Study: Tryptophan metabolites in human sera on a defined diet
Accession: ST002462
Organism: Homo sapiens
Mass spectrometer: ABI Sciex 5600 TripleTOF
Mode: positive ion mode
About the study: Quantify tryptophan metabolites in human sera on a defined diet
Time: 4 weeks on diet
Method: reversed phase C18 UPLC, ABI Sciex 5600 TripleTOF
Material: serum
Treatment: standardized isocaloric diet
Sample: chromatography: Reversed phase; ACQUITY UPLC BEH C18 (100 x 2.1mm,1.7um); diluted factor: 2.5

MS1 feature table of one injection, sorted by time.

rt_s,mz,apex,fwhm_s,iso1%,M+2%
973,420.364,7.2e1,21,-,-
973,315.288,7.0e1,32,-,-
973,383.411,6.4e1,25,-,-
973,398.331,5.1e1,18,-,-
975,250.204,6.2e2,9,-,-
975,198.205,4.4e2,25,-,-
975,352.361,4.0e2,14,-,-
975,211.191,3.6e2,9,-,-
975,374.344,3.5e2,14,-,-
975,244.217,3.5e2,11,-,-
975,334.309,2.9e2,9,-,-
975,193.178,2.8e2,9,-,-
975,424.826,1.2e2,25,-,-
975,301.175,8.0e1,25,-,-
975,179.124,6.8e1,21,-,-
975,178.176,4.7e1,23,-,-
978,361.206,1.4e2,30,-,-
978,371.859,1.3e2,18,-,-
978,308.281,1.1e2,11,-,-
978,207.195,1.0e2,51,-,-
980,214.202,2.7e2,9,-,-
980,177.144,1.1e2,16,-,-
980,412.825,9.8e1,23,-,-
980,100.964,8.1e1,108,-,-
980,241.239,7.2e1,18,-,-
980,143.972,6.8e1,60,-,-
982,247.267,2.6e2,11,-,-
982,364.299,2.4e2,30,-,-
982,305.189,2.3e2,83,-,-
982,399.306,1.9e2,21,-,-
982,239.261,1.7e2,11,-,-
982,431.332,1.6e2,16,-,-
982,406.384,1.5e2,34,-,-
982,433.374,1.4e2,32,-,-
982,250.278,1.3e2,16,-,-
982,378.366,1.2e2,23,-,-
982,436.394,1.1e2,28,-,-
982,378.872,1.1e2,21,-,-
982,319.231,1.1e2,21,-,-
982,405.377,1.0e2,41,-,-
982,213.206,8.9e1,28,-,-
982,297.273,8.0e1,9,-,-
982,315.212,7.9e1,32,-,-
984,337.820,1.1e2,34,-,-
984,436.390,9.2e1,16,-,-
984,94.072,7.3e1,62,-,-
984,99.976,6.5e1,85,-,-
984,169.101,4.7e1,23,-,-
987,435.445,6.6e2,16,36,-
987,355.323,5.9e2,23,-,-
987,475.441,2.4e2,12,45,-
987,496.395,1.2e2,34,-,-
987,353.399,7.2e1,18,-,-
987,270.307,7.0e1,18,-,-
989,180.156,7.9e2,9,-,-
989,165.143,6.8e2,9,-,-
989,435.322,6.4e2,16,34,-
989,170.171,5.8e2,16,-,-
989,378.305,5.8e2,7,-,-
989,340.321,4.7e2,16,-,-
989,403.400,4.7e2,11,-,-
989,147.131,4.2e2,14,-,-
989,153.142,3.5e2,9,-,-
989,81.076,1.7e2,9,-,-
989,342.319,1.7e2,30,-,-
989,387.298,1.6e2,14,-,-
989,303.335,1.1e2,12,-,-
989,107.093,9.8e1,41,-,-
989,394.299,8.5e1,16,-,-
989,105.078,8.5e1,23,-,-
989,97.072,8.4e1,23,-,-
989,103.964,7.3e1,41,-,-
989,396.374,6.5e1,18,-,-
989,341.209,6.3e1,21,-,-
989,133.113,6.1e1,12,-,-
989,398.888,6.0e1,57,-,-
989,267.150,5.2e1,23,-,-
991,268.292,5.9e2,11,-,-
991,242.238,3.8e2,16,-,-
991,364.801,3.5e2,14,-,-
991,488.540,3.3e2,21,32,-
991,241.206,1.9e2,14,-,-
991,195.121,1.8e2,122,-,-
991,250.281,1.7e2,30,-,-
991,323.358,1.5e2,21,-,-
991,199.115,1.3e2,51,-,-
991,167.122,8.1e1,28,-,-
991,185.133,6.8e1,37,-,-
991,355.148,6.3e1,21,-,-
994,54.036,1.5e2,23,-,-
994,430.365,1.3e2,25,-,-
994,326.343,1.3e2,12,-,-
994,240.221,9.4e1,18,-,-
994,407.797,5.6e1,37,-,-
994,51.013,4.8e1,23,-,-
996,226.204,6.8e2,9,-,-
996,250.204,6.1e2,9,-,-
996,482.461,2.5e2,14,-,-
996,193.177,2.0e2,7,-,-
996,311.292,1.8e2,16,-,-
996,198.204,1.7e2,9,-,-
996,400.358,1.6e2,14,-,-
998,360.364,7.3e2,21,-,-
998,243.237,4.1e2,11,-,-
998,209.175,3.7e2,7,-,-
998,223.193,2.3e2,9,-,-
998,109.110,2.3e2,14,-,-
998,123.127,2.2e2,14,-,-
998,137.145,1.9e2,9,-,-
998,188.667,1.9e2,21,36,-
998,335.190,1.8e2,14,-,-
998,264.297,1.7e2,14,-,-
998,179.160,1.6e2,11,-,-
998,283.203,1.3e2,16,-,-
998,237.208,1.2e2,11,-,-
998,322.314,1.1e2,21,-,-
998,327.238,9.3e1,23,-,-
998,169.138,8.5e1,18,-,-
998,111.126,7.9e1,16,-,-
1001,474.522,6.0e2,16,37,-
1001,499.385,5.9e2,11,-,-
1001,469.441,3.7e2,18,-,-
1001,236.262,3.3e2,16,-,-
1001,321.316,2.8e2,21,-,-
1001,491.429,2.8e2,14,-,-
1001,427.296,2.7e2,11,47,-
1001,465.433,2.5e2,16,-,-
1001,303.338,2.4e2,25,-,-
1001,481.370,2.0e2,9,-,-
1001,282.311,2.0e2,9,-,-
1001,352.397,1.9e2,28,-,-
1001,378.371,1.6e2,30,-,-
1001,391.379,1.6e2,39,-,-
1001,338.304,1.5e2,18,-,-
1001,371.270,1.1e2,11,-,-
1001,240.258,9.4e1,14,-,-
1001,357.187,8.7e1,14,-,-
1001,254.277,7.4e1,23,-,-
1001,226.239,7.2e1,23,-,-
1003,487.416,8.9e2,18,-,-
1003,328.299,7.5e2,16,45,-
1003,443.385,6.5e2,23,-,-
1003,357.290,4.9e2,18,49,-
1003,214.202,4.9e2,9,-,-
1003,336.363,3.4e2,11,-,-
1003,419.358,2.0e2,18,-,-
1003,366.277,1.6e2,16,-,-
1003,197.173,1.6e2,11,-,-
1003,423.821,1.2e2,34,-,-
1003,386.795,1.1e2,16,-,-
1003,171.117,8.5e1,14,-,-
1005,399.356,6.6e2,21,-,-
1005,361.368,2.5e2,18,-,-
1005,489.411,1.4e2,48,-,-
1005,429.308,1.4e2,11,-,-
1005,405.420,1.1e2,76,-,-
1007,220.204,5.2e1,37,-,-
1010,449.418,1.4e2,23,-,-
1010,306.308,1.3e2,14,-,-
1010,383.336,1.2e2,39,-,-
1010,365.275,8.4e1,18,-,-
1010,284.323,6.9e1,23,-,-
1012,278.275,8.3e2,9,-,-
1012,238.166,5.9e2,9,-,-
1012,198.169,4.3e2,9,-,-
1012,340.322,2.3e2,12,-,-
1012,335.310,2.1e2,16,-,-
1012,259.218,1.1e2,21,-,-
1014,183.156,6.6e2,14,-,-
1014,135.129,2.2e2,18,-,-
1014,153.142,1.7e2,14,-,-
1017,281.277,3.3e2,25,-,-
1017,416.324,1.3e2,28,-,-
1017,147.130,1.2e2,16,-,-
1017,251.224,1.1e2,14,-,-
1017,473.404,8.4e1,16,-,-
1019,393.338,7.1e2,37,20,-
1019,372.363,1.4e2,28,-,-
1019,481.310,1.3e2,16,-,-
1019,417.420,8.9e1,14,-,-
1019,412.006,8.9e1,14,-,-
1021,217.127,2.2e2,32,-,-
1021,419.362,1.7e2,37,-,-
1021,407.799,9.2e1,34,-,-
1021,136.074,8.9e1,25,-,-
1021,371.404,8.3e1,18,-,-
1021,100.965,7.6e1,23,-,-
1021,171.117,6.7e1,23,-,-
1021,284.300,5.9e1,12,-,-
1021,92.044,5.9e1,30,-,-
1021,143.972,5.3e1,25,-,-
1021,273.194,5.1e1,21,-,-
1024,400.376,4.0e2,9,-,-
1024,410.810,2.1e2,14,-,-
1024,405.382,2.1e2,14,37,-
1024,352.358,1.4e2,12,-,-
1024,385.352,1.1e2,21,-,-
1024,332.151,1.1e2,18,-,-
1024,375.332,1.0e2,53,-,-
1024,378.869,8.2e1,23,-,-
